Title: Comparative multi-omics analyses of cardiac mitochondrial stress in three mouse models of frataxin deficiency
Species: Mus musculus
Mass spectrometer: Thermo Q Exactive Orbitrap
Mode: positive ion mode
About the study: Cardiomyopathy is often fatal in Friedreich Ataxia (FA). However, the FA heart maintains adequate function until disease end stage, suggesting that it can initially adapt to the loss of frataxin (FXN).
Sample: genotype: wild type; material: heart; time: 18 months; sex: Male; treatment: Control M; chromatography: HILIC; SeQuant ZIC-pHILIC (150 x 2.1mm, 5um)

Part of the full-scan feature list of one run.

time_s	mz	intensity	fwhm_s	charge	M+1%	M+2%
715	114.062	4.8e4	74	-	-	-
715	150.058	4.5e4	147	-	-	-
716	276.155	1.3e5	19	-	-	-
716	344.006	9.9e4	6	-	-	-
716	290.146	9.2e4	13	-	-	-
716	333.169	9.1e4	21	-	-	-
716	262.140	7.9e4	33	-	-	-
716	284.086	6.5e4	10	-	-	-
716	323.145	5.1e4	16	-	-	-
716	164.056	4.7e4	11	-	-	-
716	248.149	3.2e4	14	-	-	-
716	178.050	3.0e4	5	-	-	-
716	132.082	2.8e4	26	-	-	-
718	216.985	2.0e5	10	-	-	-
718	542.068	9.5e4	19	-	-	-
718	247.140	6.0e4	14	-	-	-
718	122.078	4.6e4	45	-	-	-
718	124.051	2.7e4	11	-	-	-
719	292.103	3.1e5	15	1	13	-
719	388.998	1.8e5	15	-	-	-
719	562.096	7.3e4	10	-	-	-
719	421.077	6.7e4	11	-	-	-
719	148.097	5.9e4	250	-	-	-
719	324.046	5.9e4	14	-	-	-
719	282.035	4.9e4	11	-	-	-
719	358.004	4.1e4	16	-	-	-
719	404.962	2.9e4	6	-	-	-
720	306.058	3.3e5	11	-	-	-
720	302.064	1.8e5	12	-	-	-
720	252.073	1.7e5	10	-	-	-
720	382.981	1.2e5	14	-	-	-
720	561.014	1.1e5	14	-	-	-
720	367.004	6.4e4	15	-	-	-
720	298.036	5.7e4	15	-	-	-
720	467.127	5.3e4	9	-	-	-
720	326.102	4.5e4	13	-	-	-
720	173.092	4.5e4	22	-	-	-
722	202.071	3.9e5	10	-	-	-
722	219.134	3.1e5	15	1	10	-
722	320.074	1.1e5	11	-	-	-
722	554.996	1.0e5	14	-	-	-
722	89.071	7.0e4	363	-	-	-
722	250.999	5.4e4	14	-	-	-
722	319.125	5.2e4	9	-	-	-
722	353.114	4.5e4	14	-	-	-
722	304.162	4.5e4	14	-	-	-
722	832.241	3.8e4	335	-	-	-
722	406.091	3.4e4	12	-	-	-
722	480.105	3.2e4	11	-	-	-
722	191.111	3.1e4	9	-	-	-
722	277.201	3.1e4	14	-	-	-
723	260.053	2.7e5	11	-	-	-
723	470.048	2.6e5	16	1	15	-
723	220.082	1.7e5	12	-	-	-
723	284.053	1.2e5	14	-	-	-
723	186.034	1.2e5	84	-	-	-
723	205.035	1.1e5	14	-	-	-
723	257.000	1.1e5	16	-	-	-
723	293.021	9.4e4	15	-	-	-
723	530.018	6.5e4	12	-	-	-
723	277.139	6.4e4	12	-	-	-
723	524.001	5.9e4	11	-	-	-
723	443.083	5.1e4	10	-	-	-
723	172.170	4.9e4	358	-	-	-
723	170.097	4.5e4	38	-	-	-
723	727.009	4.2e4	10	-	-	-
723	390.962	4.1e4	9	-	-	-
723	153.077	3.5e4	144	-	-	-
723	509.998	3.5e4	7	-	-	-
723	185.021	3.2e4	18	-	-	-
723	489.090	2.8e4	6	-	-	-
724	336.022	3.6e5	14	-	-	-
724	486.054	3.1e5	10	-	-	-
724	508.037	2.3e5	12	-	-	-
724	255.065	2.1e5	14	-	-	-
724	218.079	2.0e5	11	-	-	-
724	455.059	1.8e5	10	-	-	-
724	517.049	1.6e5	10	-	-	-
724	539.033	1.2e5	10	-	-	-
724	335.135	1.2e5	16	1	28	-
724	186.087	9.4e4	74	-	-	-
724	477.042	7.0e4	10	-	-	-
724	368.993	6.4e4	10	-	-	-
724	296.038	6.3e4	16	-	-	-
724	155.010	6.1e4	16	-	-	-
724	680.050	5.9e4	7	-	-	-
724	327.024	5.6e4	6	-	-	-
724	251.994	5.3e4	16	-	-	-
724	312.016	4.9e4	15	-	-	-
724	277.043	4.7e4	11	-	-	-
724	658.067	4.5e4	9	-	-	-
724	649.056	3.7e4	6	-	-	-
724	198.168	3.5e4	346	-	-	-
724	627.073	3.5e4	6	-	-	-
724	259.191	3.4e4	20	-	-	-
724	333.087	3.4e4	9	-	-	-
724	686.202	3.0e4	18	-	-	-
724	162.066	2.8e4	25	-	-	-
725	164.008	2.1e5	16	-	-	-
725	247.093	1.5e5	15	-	-	-
